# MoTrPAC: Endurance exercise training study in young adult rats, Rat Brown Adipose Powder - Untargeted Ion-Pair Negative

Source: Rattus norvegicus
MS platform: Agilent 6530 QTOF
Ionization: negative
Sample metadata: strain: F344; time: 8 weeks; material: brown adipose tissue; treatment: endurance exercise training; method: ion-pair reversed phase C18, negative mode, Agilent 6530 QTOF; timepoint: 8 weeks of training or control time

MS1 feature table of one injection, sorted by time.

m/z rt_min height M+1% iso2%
498.985 7.70 6.0e3 - -
587.004 7.70 4.6e3 - -
306.074 7.70 4.0e3 - -
580.986 7.70 3.8e3 32 -
511.021 7.70 3.1e3 - -
546.988 7.70 2.5e3 - -
472.147 7.70 2.4e3 - -
258.992 7.70 2.4e3 - -
518.954 7.70 2.3e3 - -
340.995 7.71 1.0e4 15 -
132.924 7.71 7.6e3 17 -
480.986 7.71 6.8e3 23 -
115.921 7.71 4.8e3 - -
378.100 7.71 4.6e3 - -
416.982 7.71 3.9e3 - -
454.174 7.71 3.9e3 - -
390.144 7.71 3.6e3 - -
474.969 7.71 3.5e3 - -
545.014 7.71 2.7e3 - -
376.120 7.71 2.7e3 - -
429.011 7.71 2.6e3 - -
507.977 7.71 2.4e3 - -
425.032 7.71 2.2e3 - -
604.970 7.71 2.2e3 - -
316.979 7.73 5.7e3 - -
407.019 7.73 5.5e3 - -
100.934 7.73 4.6e3 - -
372.171 7.73 4.4e3 - -
440.964 7.73 4.3e3 35 -
425.975 7.73 3.5e3 - -
176.989 7.73 3.3e3 - -
378.188 7.73 3.3e3 - -
434.952 7.73 3.1e3 - -
418.095 7.73 3.0e3 - -
556.971 7.73 2.9e3 - -
511.227 7.73 2.9e3 - -
585.043 7.73 2.6e3 - -
318.977 7.73 2.6e3 - -
464.992 7.73 2.5e3 - -
489.026 7.75 3.5e3 - -
520.994 7.75 3.4e3 - -
356.992 7.75 2.2e3 - -
341.023 7.76 7.4e3 - -
363.008 7.76 4.9e3 - -
438.994 7.76 4.9e3 - -
445.009 7.76 3.7e3 - -
417.008 7.76 2.9e3 - -
401.959 7.76 2.2e3 - -
358.948 7.78 5.4e3 - -
383.985 7.78 3.0e3 - -
519.052 7.78 2.4e3 - -
344.000 7.80 6.0e3 - -
200.955 7.80 3.2e3 - -
429.020 7.80 3.2e3 - -
96.970 7.81 8.7e3 - -
219.978 7.81 5.9e3 - -
168.991 7.81 4.7e3 - -
279.916 7.81 2.9e3 - -
250.994 7.81 2.7e3 - -
451.003 7.81 2.7e3 - -
338.990 7.81 2.3e3 - -
253.969 7.83 6.0e3 - -
361.921 7.83 2.2e3 - -
268.916 7.85 2.7e3 - -
599.986 7.86 2.7e3 - -
103.041 7.86 2.5e3 - -
583.059 7.88 9.8e3 17 -
515.009 7.88 9.0e3 21 -
503.000 7.88 6.8e3 17 -
280.023 7.88 5.0e3 - -
861.026 7.88 4.1e3 47 -
511.039 7.88 3.9e3 38 -
509.017 7.88 3.4e3 24 -
471.040 7.88 2.7e3 - -
511.993 7.88 2.5e3 - -
427.014 7.90 1.2e4 15 -
449.058 7.90 1.2e4 13 -
982.991 7.90 1.1e4 - -
423.971 7.90 9.3e3 - -
839.042 7.90 9.3e3 31 16
748.008 7.90 6.6e3 28 -
438.969 7.90 5.9e3 18 -
1009.050 7.90 5.8e3 38 -
691.029 7.90 4.6e3 30 -
302.004 7.90 4.5e3 - -
1163.081 7.90 4.2e3 47 35
553.047 7.90 3.8e3 26 -
685.016 7.90 3.7e3 - -
767.023 7.90 3.7e3 - -
769.992 7.90 3.6e3 - -
1031.031 7.90 3.4e3 49 -
442.986 7.90 3.3e3 - -
1185.059 7.90 3.1e3 55 -
1094.026 7.90 3.0e3 54 -
508.950 7.90 2.8e3 - -
483.992 7.90 2.7e3 44 -
520.974 7.90 2.7e3 - -
1113.041 7.90 2.7e3 - -
745.032 7.90 2.6e3 - -
929.077 7.90 2.5e3 34 -
524.982 7.90 2.4e3 32 -
424.965 7.90 2.2e3 - -
386.025 7.91 9.5e3 - -
429.989 7.91 7.5e3 18 -
486.968 7.91 6.6e3 - -
481.017 7.91 4.7e3 - -
211.002 7.91 4.4e3 - -
441.946 7.91 4.0e3 - -
505.977 7.91 3.9e3 29 -
1100.043 7.91 3.9e3 30 -
789.005 7.91 2.6e3 30 -
443.939 7.91 2.2e3 - -
492.984 7.93 8.3e3 20 -
789.074 7.93 3.0e3 - -
832.987 7.93 3.0e3 30 -
983.994 7.95 2.8e3 - -
780.120 8.00 5.1e3 37 15
214.167 8.00 4.5e3 - -
78.954 8.00 4.2e3 - -
1034.061 8.00 3.9e3 40 -
817.955 8.00 3.3e3 30 -
234.959 8.00 3.0e3 - -
1056.042 8.00 2.9e3 74 -
983.925 8.00 2.7e3 - -
516.957 8.00 2.4e3 - -
368.996 8.01 1.2e4 - -
444.982 8.01 8.7e3 14 -
979.947 8.01 6.6e3 32 -
1087.021 8.01 5.9e3 - -
801.990 8.01 5.0e3 29 -
447.949 8.01 4.4e3 - -
434.041 8.01 3.5e3 - -
376.093 8.01 3.2e3 - -
59.011 8.01 2.5e3 - -
1067.060 8.01 2.5e3 39 -
453.968 8.01 2.5e3 - -
1061.557 8.01 2.4e3 129 -
577.019 8.01 2.3e3 - -
210.987 8.01 2.2e3 - -
1102.030 8.03 9.9e3 45 20
446.934 8.03 9.9e3 - -
795.972 8.03 4.2e3 27 -
1058.578 8.03 4.1e3 - -
516.998 8.03 3.7e3 - -
607.027 8.03 3.4e3 42 -
1050.565 8.03 3.3e3 67 -
1069.563 8.03 3.1e3 - -
902.554 8.03 2.6e3 88 -
1087.553 8.03 2.5e3 - -
1080.559 8.03 2.4e3 - -
738.999 8.03 2.3e3 - -
747.038 8.05 1.2e4 30 15
1088.085 8.05 1.1e4 44 16
384.006 8.05 9.0e3 13 -
1117.041 8.05 7.5e3 56 30
816.999 8.05 6.8e3 - -
810.983 8.05 4.5e3 28 -
459.989 8.05 4.0e3 - -
462.960 8.05 3.2e3 - -
1076.566 8.05 3.1e3 93 -
370.043 8.05 2.8e3 - -
895.049 8.05 2.8e3 58 -
141.008 8.05 2.6e3 - -
306.055 8.05 2.5e3 - -
1084.065 8.05 2.2e3 86 -
433.030 8.05 2.2e3 - -
1110.067 8.06 4.5e3 - -
832.008 8.06 3.4e3 - -
450.993 8.06 3.0e3 - -
832.970 8.06 2.9e3 - -
510.944 8.06 2.5e3 - -
754.009 8.06 2.3e3 - -
766.160 8.11 3.6e3 39 -
460.022 8.11 2.6e3 - -
217.003 8.15 8.8e3 10 -
214.181 8.15 4.7e3 24 -
408.007 8.15 3.5e3 - -
336.017 8.16 2.7e3 - -
299.006 8.20 4.4e3 - -
301.980 8.21 2.9e3 - -
381.009 8.23 3.7e3 - -
237.951 8.23 2.2e3 - -
161.914 8.25 4.2e3 - -
306.050 8.25 2.8e3 - -
243.899 8.26 2.3e3 - -
955.971 8.28 3.6e3 - -
1051.946 8.30 1.1e4 29 -
143.992 8.30 3.9e3 - -
383.984 8.30 3.2e3 - -
1037.932 8.30 2.8e3 - -
234.976 8.31 3.5e3 - -
134.047 8.33 6.1e3 - -
356.103 8.33 3.3e3 28 -
141.017 8.35 3.3e3 - -
296.083 8.35 3.2e3 - -
219.978 8.36 5.0e3 - -
434.072 8.36 4.3e3 27 -
225.927 8.38 4.7e3 - -
354.134 8.38 3.1e3 12 -
116.929 8.38 3.1e3 - -
643.250 8.38 2.5e3 37 -
358.199 8.38 2.2e3 - -
59.015 8.40 3.4e3 - -
222.952 8.40 3.2e3 - -
420.043 8.45 3.4e3 - -
321.049 8.46 5.5e3 - -
680.112 8.48 6.7e3 - -
682.127 8.50 9.5e3 - -
1027.174 8.50 5.5e3 53 -
668.112 8.50 5.5e3 30 -
450.041 8.50 4.9e3 - -
1029.188 8.50 4.4e3 - -
453.016 8.50 2.6e3 - -
510.062 8.51 6.3e3 - -
461.997 8.51 5.6e3 - -
1096.101 8.51 5.4e3 39 52
707.136 8.51 5.2e3 - -
737.083 8.51 4.8e3 31 -
507.020 8.51 4.6e3 20 -
670.093 8.51 4.2e3 - -
464.973 8.51 3.7e3 - -
1100.117 8.51 3.3e3 59 -
628.089 8.51 2.7e3 - -
749.039 8.51 2.6e3 - -
900.124 8.51 2.2e3 - -
134.048 8.51 2.2e3 - -
1055.200 8.53 1.1e4 42 20
59.960 8.53 8.8e3 - -
1062.665 8.53 8.7e3 24 -
504.045 8.53 8.1e3 25 -
361.075 8.53 7.9e3 - -
791.088 8.53 7.5e3 28 -
1059.157 8.53 5.7e3 70 -
1070.148 8.53 4.9e3 79 -
59.882 8.53 4.3e3 - -
211.002 8.53 4.2e3 - -
59.803 8.53 4.1e3 - -
896.617 8.53 3.9e3 73 -
61.115 8.53 3.9e3 - -
59.908 8.53 3.7e3 - -
60.038 8.53 3.7e3 - -
61.221 8.53 3.6e3 - -
61.063 8.53 3.3e3 - -
60.117 8.53 3.2e3 - -
61.616 8.53 3.1e3 - -
80.625 8.53 2.9e3 - -
79.268 8.53 2.9e3 - -
1054.198 8.53 2.9e3 - -
61.856 8.53 2.9e3 - -
61.776 8.53 2.8e3 - -
79.329 8.53 2.7e3 - -
62.280 8.53 2.4e3 - -
132.924 8.53 2.3e3 - -
61.010 8.53 2.3e3 - -
886.125 8.53 2.2e3 75 -
79.210 8.53 2.2e3 - -
63.374 8.53 2.2e3 - -
459.196 8.55 9.0e3 - -
78.960 8.55 7.7e3 - -
1073.155 8.55 4.9e3 82 -
666.109 8.55 4.9e3 - -
316.074 8.55 4.6e3 - -
709.120 8.55 4.6e3 32 -
96.970 8.55 4.4e3 - -
813.075 8.55 4.3e3 - -
885.626 8.55 4.3e3 39 -
663.134 8.55 4.0e3 - -
63.455 8.55 3.9e3 - -
146.083 8.55 3.8e3 - -
61.697 8.55 3.7e3 - -
88.042 8.55 3.6e3 - -
888.633 8.55 3.4e3 82 -
1160.140 8.55 3.3e3 - -
80.566 8.55 3.0e3 - -
63.295 8.55 2.5e3 - -
80.508 8.55 2.4e3 - -
62.227 8.55 2.3e3 - -
59.854 8.55 2.3e3 - -
685.119 8.55 2.2e3 - -
91.699 8.55 2.2e3 - -
621.087 8.55 2.2e3 - -
300.106 8.56 9.3e3 - -
794.059 8.56 9.0e3 41 -
793.045 8.56 8.2e3 - -
368.038 8.56 7.9e3 17 -
443.987 8.56 4.7e3 - -
1140.105 8.56 4.1e3 49 27
672.127 8.56 3.5e3 - -
606.085 8.56 3.2e3 - -
609.130 8.56 2.6e3 - -
956.192 8.56 2.6e3 - -
432.036 8.58 1.1e4 28 -
731.076 8.58 4.5e3 - -
509.995 8.58 4.3e3 - -
899.624 8.58 3.1e3 - -
375.132 8.58 3.0e3 - -
499.989 8.58 2.7e3 - -
274.024 8.58 2.6e3 - -
463.994 8.58 2.5e3 - -
1081.641 8.58 2.4e3 - -
438.127 8.60 7.2e3 23 -
1169.122 8.60 4.6e3 49 -
722.194 8.60 4.4e3 36 -
1163.104 8.60 4.2e3 52 -
815.027 8.60 3.1e3 - -
1162.093 8.60 2.3e3 - -
516.012 8.61 8.8e3 - -
513.036 8.61 5.3e3 - -
526.028 8.61 3.6e3 - -
816.046 8.61 3.1e3 - -
885.055 8.63 3.7e3 44 -
879.039 8.63 3.0e3 36 -
1011.311 8.63 2.6e3 67 -
594.972 8.63 2.5e3 - -
532.044 8.63 2.5e3 - -
678.159 8.65 4.5e3 40 15
391.116 8.65 4.5e3 - -
331.095 8.65 4.1e3 - -
619.234 8.65 3.3e3 - -
546.065 8.65 3.1e3 - -
407.044 8.65 2.9e3 - -
217.120 8.65 2.8e3 - -
855.225 8.68 7.3e3 44 -
600.989 8.68 3.6e3 - -
161.914 8.71 4.4e3 - -
130.944 8.71 4.2e3 - -
381.009 8.75 2.9e3 - -
234.976 8.75 2.5e3 - -
869.214 8.76 5.3e3 44 14
219.978 8.76 4.1e3 - -
222.952 8.76 2.6e3 - -
330.061 8.78 2.5e3 - -
59.015 8.81 4.2e3 - -
280.159 8.85 2.9e3 - -
390.135 8.85 2.6e3 - -
444.122 8.90 4.0e3 20 -
141.017 8.90 3.6e3 - -
124.984 8.91 3.1e3 - -
245.034 8.96 2.5e3 - -
225.927 8.98 4.3e3 - -
413.023 8.98 3.2e3 - -
143.991 8.98 3.1e3 - -
582.191 9.00 6.7e3 - -
940.198 9.03 6.3e3 45 -
928.213 9.05 2.4e3 81 -
844.359 9.05 2.2e3 - -
652.172 9.06 2.5e3 - -
607.108 9.06 2.4e3 - -
482.102 9.06 2.3e3 - -
1091.255 9.06 2.2e3 93 -
306.076 9.08 3.4e3 - -
917.221 9.08 2.6e3 98 -
709.118 9.08 2.4e3 - -
667.064 9.10 7.2e3 26 47
773.197 9.10 2.5e3 45 -
731.101 9.10 2.3e3 - -
1007.239 9.11 5.3e3 52 31
1194.787 9.11 4.2e3 90 -
636.128 9.11 4.1e3 30 -
671.075 9.11 3.3e3 - -
395.088 9.13 1.2e4 18 -
576.105 9.13 8.1e3 21 14
1188.256 9.13 5.7e3 49 40
980.188 9.13 5.3e3 54 -
740.085 9.13 2.5e3 41 -
1097.248 9.15 2.9e3 - -
625.160 9.15 2.9e3 - -
734.067 9.15 2.4e3 49 -
507.084 9.15 2.2e3 - -
683.108 9.15 2.2e3 - -
117.019 9.16 9.1e3 - -
146.966 9.16 8.7e3 - -
221.005 9.16 2.3e3 - -
338.066 9.18 6.3e3 15 -
350.037 9.19 5.2e3 - -
1149.213 9.19 3.7e3 - -
938.176 9.19 3.2e3 58 -
979.163 9.19 3.1e3 - -
768.128 9.21 4.8e3 - -
304.061 9.21 3.7e3 - -
1043.695 9.21 3.2e3 68 -
1149.717 9.21 2.4e3 - -
656.087 9.21 2.4e3 - -
354.061 9.21 2.3e3 - -
988.638 9.21 2.2e3 - -
1036.162 9.23 1.2e4 27 10
629.135 9.23 1.0e4 26 9
341.085 9.23 9.0e3 - -
923.103 9.23 6.4e3 22 -
1195.197 9.23 5.3e3 37 -
519.042 9.23 4.8e3 - -
1150.690 9.23 4.5e3 69 -
308.004 9.23 3.5e3 - -
1045.172 9.23 3.3e3 82 -
271.985 9.23 2.8e3 - -
483.021 9.23 2.7e3 - -
1073.154 9.23 2.7e3 66 -
158.925 9.23 2.4e3 - -
387.973 9.23 2.3e3 - -
960.147 9.24 9.3e3 16 -
